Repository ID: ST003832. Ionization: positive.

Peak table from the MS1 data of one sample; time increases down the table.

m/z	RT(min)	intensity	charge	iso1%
291.082	7.74	5.3e4	-	-
323.108	7.76	2.3e5	-	-
277.089	7.76	1.7e5	-	-
252.009	7.76	1.1e5	-	-
116.038	7.79	7.3e4	-	-
247.058	7.79	4.3e4	-	-
402.075	7.81	1.4e5	-	-
123.040	7.81	1.2e5	-	-
117.068	7.81	6.5e4	-	-
310.124	7.81	5.1e4	-	-
458.130	7.81	4.6e4	-	-
211.012	7.84	3.6e5	1	10
296.148	7.84	2.8e5	-	-
236.064	7.84	2.6e5	-	-
290.134	7.84	2.3e5	-	-
322.124	7.84	1.1e5	-	-
291.130	7.84	9.4e4	-	-
189.123	7.84	5.1e4	-	-
364.156	7.86	4.3e5	1	9
354.129	7.86	3.1e5	1	19
190.082	7.86	3.1e5	-	-
276.119	7.86	3.0e5	1	12
146.165	7.86	1.4e5	-	-
486.064	7.86	7.2e4	-	-
296.085	7.86	4.6e4	-	-
343.161	7.86	4.2e4	-	-
378.114	7.89	4.9e5	1	15
230.113	7.89	2.8e5	-	-
385.128	7.89	2.4e5	1	16
222.043	7.89	2.2e5	-	-
127.050	7.89	1.5e5	-	-
213.123	7.89	1.3e5	-	-
257.027	7.89	8.1e4	-	-
400.096	7.89	6.7e4	-	-
201.040	7.89	5.6e4	-	-
354.043	7.89	5.1e4	-	-
226.050	7.89	4.7e4	-	-
183.077	7.89	4.3e4	-	-
252.108	7.91	4.8e5	1	12
205.191	7.91	1.5e5	-	-
379.098	7.91	8.1e4	-	-
255.008	7.91	6.1e4	-	-
237.170	7.91	5.4e4	-	-
231.124	7.91	5.2e4	-	-
201.087	7.94	1.9e5	-	-
106.086	7.94	1.7e5	-	-
116.067	7.94	1.5e5	-	-
265.114	7.94	1.4e5	-	-
164.067	7.94	1.1e5	-	-
236.014	7.94	1.0e5	-	-
116.104	7.94	8.7e4	-	-
146.081	7.94	6.5e4	-	-
193.083	7.94	5.2e4	-	-
363.153	7.94	4.6e4	-	-
482.131	7.94	4.3e4	-	-
164.144	7.96	5.8e4	-	-
156.991	7.96	4.6e4	-	-
163.108	7.99	1.9e5	-	-
338.101	7.99	1.3e5	-	-
158.092	7.99	5.9e4	-	-
230.186	7.99	5.5e4	-	-
173.092	8.01	4.3e5	1	11
74.096	8.01	2.0e5	-	-
344.115	8.01	2.0e5	-	-
218.988	8.01	9.2e4	-	-
116.076	8.01	6.7e4	-	-
188.035	8.01	6.5e4	-	-
237.196	8.01	6.1e4	-	-
163.075	8.01	4.4e4	-	-
167.053	8.04	9.3e4	-	-
116.038	8.04	9.1e4	-	-
246.022	8.04	7.3e4	-	-
78.036	8.04	6.9e4	-	-
173.059	8.04	5.5e4	-	-
151.023	8.04	4.6e4	-	-
196.022	8.04	4.6e4	-	-
442.978	8.06	3.5e5	1	20
244.129	8.06	1.9e5	-	-
171.070	8.06	1.2e5	-	-
247.079	8.06	8.4e4	-	-
377.140	8.06	4.3e4	-	-
280.136	8.06	4.3e4	-	-
810.132	8.09	3.2e5	1	29
279.046	8.09	2.1e5	-	-
77.027	8.09	2.0e5	-	-
173.066	8.09	1.5e5	-	-
74.023	8.09	1.5e5	-	-
174.071	8.09	1.4e5	-	-
231.145	8.09	1.2e5	-	-
592.994	8.09	1.1e5	-	-
166.046	8.09	9.3e4	-	-
261.108	8.09	8.6e4	-	-
312.996	8.09	8.5e4	-	-
156.040	8.09	7.7e4	-	-
575.967	8.09	7.6e4	-	-
166.060	8.09	6.9e4	-	-
383.153	8.09	6.9e4	-	-
173.074	8.09	6.8e4	-	-
107.065	8.09	6.5e4	-	-
153.040	8.09	6.5e4	-	-
320.072	8.09	5.4e4	-	-
75.026	8.09	5.2e4	-	-
170.118	8.09	4.9e4	-	-
433.095	8.09	4.8e4	-	-
392.059	8.09	4.6e4	-	-
158.154	8.11	1.8e5	-	-
229.043	8.11	1.5e5	-	-
189.051	8.11	1.2e5	-	-
474.165	8.11	9.0e4	-	-
401.950	8.11	6.4e4	-	-
223.101	8.11	5.9e4	-	-
301.053	8.11	5.6e4	-	-
255.107	8.11	5.5e4	-	-
367.094	8.11	5.3e4	-	-
406.131	8.14	7.0e4	-	-
361.124	8.14	6.8e4	-	-
209.003	8.14	5.3e4	-	-
225.048	8.16	7.6e4	-	-
168.077	8.16	6.3e4	-	-
376.085	8.19	4.5e5	-	-
247.129	8.19	3.6e5	1	11
137.035	8.19	2.9e5	-	-
390.113	8.19	1.3e5	-	-
130.159	8.19	1.1e5	-	-
331.044	8.19	9.8e4	-	-
177.088	8.19	8.8e4	-	-
224.113	8.19	7.6e4	-	-
362.071	8.19	7.3e4	-	-
409.126	8.19	5.1e4	-	-
144.096	8.19	4.4e4	-	-
167.045	8.21	4.5e5	-	-
279.118	8.21	1.8e5	-	-
326.089	8.21	1.8e5	-	-
178.123	8.21	1.7e5	-	-
216.050	8.21	1.4e5	-	-
414.104	8.21	1.4e5	-	-
347.088	8.21	1.1e5	-	-
138.079	8.21	1.0e5	-	-
462.141	8.21	1.0e5	-	-
236.150	8.21	9.7e4	-	-
361.208	8.21	8.2e4	-	-
292.066	8.21	6.8e4	-	-
440.119	8.21	5.6e4	-	-
423.182	8.21	5.4e4	-	-
105.074	8.21	5.3e4	-	-
788.613	8.21	5.2e4	-	-
377.100	8.21	4.7e4	-	-
131.045	8.21	4.4e4	-	-
472.168	8.24	1.3e5	-	-
241.067	8.24	6.6e4	-	-
265.080	8.24	5.0e4	-	-
325.092	8.24	4.8e4	-	-
418.076	8.24	4.8e4	-	-
336.092	8.26	2.1e5	-	-
214.071	8.26	2.0e5	-	-
438.158	8.26	9.4e4	-	-
171.029	8.26	8.8e4	-	-
138.092	8.26	5.1e4	-	-
297.039	8.28	6.8e4	-	-
273.108	8.28	6.3e4	-	-
378.083	8.28	6.1e4	-	-
186.076	8.31	4.3e5	-	-
413.062	8.31	3.4e5	1	15
98.984	8.31	3.4e5	-	-
294.082	8.31	2.2e5	-	-
441.117	8.31	1.7e5	-	-
321.092	8.31	1.4e5	-	-
345.094	8.31	1.3e5	-	-
285.013	8.31	1.1e5	-	-
408.106	8.31	9.7e4	-	-
407.040	8.31	9.6e4	-	-
458.077	8.31	9.2e4	-	-
352.055	8.31	8.8e4	-	-
340.104	8.31	8.4e4	-	-
213.016	8.31	7.8e4	-	-
376.134	8.31	7.5e4	-	-
311.028	8.31	7.0e4	-	-
369.094	8.31	6.9e4	-	-
335.085	8.31	6.9e4	-	-
212.081	8.31	6.9e4	-	-
140.011	8.31	6.5e4	-	-
410.041	8.31	6.1e4	-	-
315.037	8.31	5.2e4	-	-
189.039	8.31	4.6e4	-	-
368.099	8.31	4.6e4	-	-
379.117	8.31	4.3e4	-	-
332.063	8.33	4.5e5	-	-
400.125	8.33	4.2e5	-	-
319.009	8.33	4.0e5	-	-
305.110	8.33	3.6e5	-	-
295.051	8.33	3.2e5	-	-
227.103	8.33	2.6e5	-	-
232.081	8.33	2.5e5	-	-
248.076	8.33	2.5e5	-	-
256.263	8.33	2.3e5	-	-
245.113	8.33	2.2e5	-	-
140.071	8.33	2.1e5	-	-
235.062	8.33	2.1e5	-	-
333.092	8.33	2.0e5	-	-
366.118	8.33	2.0e5	-	-
